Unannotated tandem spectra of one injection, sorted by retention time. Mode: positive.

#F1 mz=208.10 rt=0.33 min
             n    Product m/z      Intensity
--------------------------------------------
             1       189.9559           1000
             2       180.0402            602
             3       166.8600            422
             4       166.0588            386
             5       191.0305            230
             6       162.2010            165
             7       164.0326            137
             8       152.1901            133
             9       148.0502             96
            10       138.0224             85
            11       163.0785             78
            12       175.9449             63
            13       126.0382             61
            14       148.9873             51

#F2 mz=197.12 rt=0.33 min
             n    Product m/z      Intensity
--------------------------------------------
             1       178.9523           1000
             2       154.9716            323
             3       151.0277            150
             4       169.0292            132
             5       136.9918            114
             6       179.9418            111
             7       161.0319            105
             8       134.9854             94
             9       155.8704             84
            10       151.9213             72
            11       140.9339             72
            12       123.0944             49
            13       165.0978             46

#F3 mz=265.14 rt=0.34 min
             n    Product m/z      Intensity
--------------------------------------------
             1       247.1035           1000
             2       219.1270            218
             3       229.0424            181
             4       237.0596            140
             5       205.2102             98
             6       233.0307             93
             7       223.0251             90
             8       191.0180             76
             9       223.8158             70
            10       220.9203             53
            11       203.1413             50
            12       136.9847             44
            13       186.9576             42
            14       194.1623             41

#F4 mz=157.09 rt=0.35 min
             n    Product m/z      Intensity
--------------------------------------------
             1       138.9065           1000
             2       111.0736            141
             3        96.9273            113
             4       121.0626            107
             5       114.9746            100
             6       124.9527             87
             7       128.9738             76
             8        94.9388             67
             9       115.9724             56
            10       112.9883             48
            11       113.9168             41

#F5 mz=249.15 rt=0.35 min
             n    Product m/z      Intensity
--------------------------------------------
             1       231.0721           1000
             2       203.0448            281
             3       206.9267            194
             4       221.0344            132
             5       189.1433            132
             6       232.0623            125
             7       193.0999            106
             8       207.8076            106
             9       233.9512            100
            10       213.2448             96
            11       216.9067             73
            12       205.0661             63
            13       174.9637             57
            14       190.1738             52

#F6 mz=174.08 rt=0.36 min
             n    Product m/z      Intensity
--------------------------------------------
             1       155.9488           1000
             2       156.9699            460
             3       132.8214            414
             4       131.8619            342
             5       146.0227            255
             6       128.0082            201
             7       102.0395            163
             8       114.0625            104
             9       142.1061             75
            10       131.1255             73
            11       129.8981             68
            12       104.0778             60
            13       125.9983             56
            14       109.9472             48

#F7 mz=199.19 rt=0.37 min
             n    Product m/z      Intensity
--------------------------------------------
             1       180.9862           1000
             2       158.0003            263
             3       162.9759            256
             4       170.9538            164
             5       153.0178            145
             6       157.0846            122
             7       138.9403            108
             8       167.0952             86
             9       111.0041             85
            10       181.9342             82
            11       135.0286             68
            12       121.0063             59
            13        81.0303             54
            14       125.0056             43

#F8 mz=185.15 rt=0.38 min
             n    Product m/z      Intensity
--------------------------------------------
             1       166.9963           1000
             2       149.0595            381
             3       143.8645            220
             4       141.0009            139
             5       157.1354            123
             6       124.9350            106
             7       167.9605            101
             8       153.0080            101
             9       138.9912             97
            10       142.9598             85
            11       126.0944             63
            12       142.0162             55
            13       121.1594             53
            14       110.9913             52

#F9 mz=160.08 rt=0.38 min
             n    Product m/z      Intensity
--------------------------------------------
             1       141.9915           1000
             2       128.0589            195
             3       143.0197            193
             4       132.0026            173
             5       113.9525            164
             6       118.0060            154
             7       114.9329             97
             8        99.8928             95
             9        96.8671             61
            10       139.0316             54
            11        82.9889             41

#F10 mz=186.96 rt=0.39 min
             n    Product m/z      Intensity
--------------------------------------------
             1       168.9940           1000
             2       145.8187            855
             3       167.9484            425
             4       142.8538            289
             5       114.8936            259
             6       144.1297            240
             7       126.9896            235
             8       144.9154            234
             9       126.0157            191
            10       159.0494            184
            11       141.0171            177
            12        96.9085            140
            13       169.8695             81
            14       163.8237             69

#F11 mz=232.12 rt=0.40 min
             n    Product m/z      Intensity
--------------------------------------------
             1       214.0499           1000
             2       204.0590            501
             3       200.1213            492
             4       190.0225            400
             5       168.1042            255
             6       185.9785            179
             7       188.0799            165
             8       126.0196            134
             9       191.0229             94
            10       172.0125             94
            11       169.9529             87
            12       174.0537             85
            13       201.1261             84
            14       173.0063             77

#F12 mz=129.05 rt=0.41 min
             n    Product m/z      Intensity
--------------------------------------------
             1       110.9298           1000
             2        82.9436            482
             3        86.8712            339
             4        96.9047            162
             5       100.9082            150
             6       111.9076            147
             7       101.9031            138
             8        87.9080             67
             9        68.9572             59
            10        85.9484             43

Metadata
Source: Ircinia campana
MS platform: 7T LTQ FT Ultra, Thermo Fisher Scientific
Study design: Dissolved organic matter in reef seawater was profiled to test how sponge metabolism changes its composition. Seawater entering (inhalant) and exiting (exhalent) two Caribbean sponge species was compared with off reef seawater.
Method: reverse phase LC, positive ESI, FT-ICR
Setting: near-shore hard bottom reef
Material: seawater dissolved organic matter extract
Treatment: exhalent seawater
Data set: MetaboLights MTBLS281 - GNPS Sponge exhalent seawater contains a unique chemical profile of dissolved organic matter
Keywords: Coral reef sea water
